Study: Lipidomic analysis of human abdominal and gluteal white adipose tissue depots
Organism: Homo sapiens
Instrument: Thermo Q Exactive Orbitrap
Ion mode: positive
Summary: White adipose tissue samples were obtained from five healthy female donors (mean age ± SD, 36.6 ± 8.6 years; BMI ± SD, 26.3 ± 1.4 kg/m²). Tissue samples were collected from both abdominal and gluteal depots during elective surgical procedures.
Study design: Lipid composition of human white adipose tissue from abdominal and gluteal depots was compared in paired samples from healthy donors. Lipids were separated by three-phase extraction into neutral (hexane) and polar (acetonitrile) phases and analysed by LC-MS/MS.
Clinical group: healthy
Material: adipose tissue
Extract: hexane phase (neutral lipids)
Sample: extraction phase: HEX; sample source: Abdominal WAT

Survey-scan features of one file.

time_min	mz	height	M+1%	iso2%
4.51	601.440	3.9e5	60	-
4.51	414.183	1.1e5	-	-
4.51	385.235	9.7e4	-	-
4.51	789.614	6.4e4	-	-
4.51	311.929	5.5e4	-	-
4.55	364.342	4.6e5	-	-
4.55	579.428	4.1e5	67	-
4.55	363.293	2.6e5	-	-
4.55	347.316	2.6e5	-	-
4.55	623.955	2.1e5	-	-
4.55	577.745	9.4e4	109	-
4.55	385.275	6.8e4	-	-
4.55	432.333	5.0e4	-	-
4.60	535.401	3.9e5	58	-
4.60	270.316	8.8e4	-	-
4.60	337.217	5.9e4	-	-
4.60	363.871	5.8e4	-	-
4.64	557.414	4.1e5	68	-
4.64	513.388	3.5e5	67	-
4.64	533.719	2.1e5	88	-
4.64	792.062	1.8e5	-	-
4.64	832.636	1.4e5	49	-
4.64	592.755	9.1e4	-	-
4.64	499.080	7.5e4	-	-
4.64	291.195	4.4e4	-	-
4.68	303.290	3.0e5	-	-
4.68	392.265	2.5e5	-	-
4.68	270.280	1.6e5	-	-
4.68	320.316	1.6e5	-	-
4.68	325.272	1.3e5	-	-
4.68	858.102	6.7e4	-	-
4.68	391.830	6.2e4	-	-
4.68	372.167	6.0e4	-	-
4.68	627.540	5.7e4	-	-
4.68	674.412	5.3e4	-	-
4.73	491.375	3.2e5	58	-
4.73	373.900	1.0e5	-	-
4.73	964.715	9.0e4	-	-
4.73	377.310	6.1e4	-	-
4.77	548.394	1.8e5	83	-
4.77	284.870	1.4e5	-	-
4.77	813.574	1.4e5	100	-
4.77	563.739	7.0e4	-	-
4.77	773.488	7.0e4	-	-
4.77	513.418	6.1e4	-	-
4.82	469.362	2.1e5	63	-
4.82	749.039	8.7e4	-	-
4.86	326.306	2.4e5	-	-
4.86	363.253	1.8e5	-	-
4.86	356.279	1.2e5	-	-
4.86	505.037	8.8e4	-	-
4.86	920.689	8.6e4	-	-
4.86	385.379	6.7e4	-	-
4.86	861.599	5.0e4	-	-
4.90	362.298	6.8e5	44	-
4.90	519.375	3.5e5	-	-
4.90	563.070	1.6e5	65	-
4.90	305.913	1.6e5	-	-
4.90	727.026	1.1e5	-	-
4.90	876.663	1.0e5	55	-
4.90	607.096	7.4e4	-	-
4.95	703.509	1.0e6	74	-
4.95	723.589	3.3e5	-	-
4.95	835.586	9.0e4	87	-
4.95	408.286	7.5e4	-	-
4.95	414.321	7.4e4	-	-
4.95	322.186	6.8e4	-	-
4.95	372.066	6.8e4	-	-
4.95	545.461	6.7e4	-	-
4.99	340.285	3.1e5	-	-
4.99	791.561	2.3e5	46	-
4.99	683.000	1.7e5	-	-
4.99	408.309	1.7e5	-	-
4.99	431.384	1.3e5	-	-
4.99	442.126	1.1e5	-	-
4.99	368.220	1.0e5	-	-
4.99	905.836	7.5e4	-	-
4.99	1169.856	6.1e4	-	-
5.04	682.498	4.2e5	-	-
5.04	458.421	1.3e5	-	-
5.04	519.712	8.3e4	-	-
5.04	377.269	7.3e4	-	-
5.04	493.123	6.8e4	-	-
5.04	627.540	6.1e4	-	-
5.04	283.227	5.8e4	-	-
5.08	659.984	1.1e6	-	-
5.08	747.535	5.4e5	79	-
5.08	769.548	3.5e5	81	-
5.08	444.442	1.9e5	-	-
5.08	744.584	1.4e5	-	-
5.08	412.415	9.1e4	-	-
5.08	422.385	8.5e4	-	-
5.08	363.871	6.9e4	-	-
5.13	628.196	1.2e6	59	35
5.13	519.043	2.2e5	-	-
5.13	356.910	1.7e5	-	-
5.13	788.610	1.5e5	-	-
5.13	504.368	1.4e5	91	-
5.13	253.180	6.9e4	-	-
5.17	725.521	7.7e5	80	-
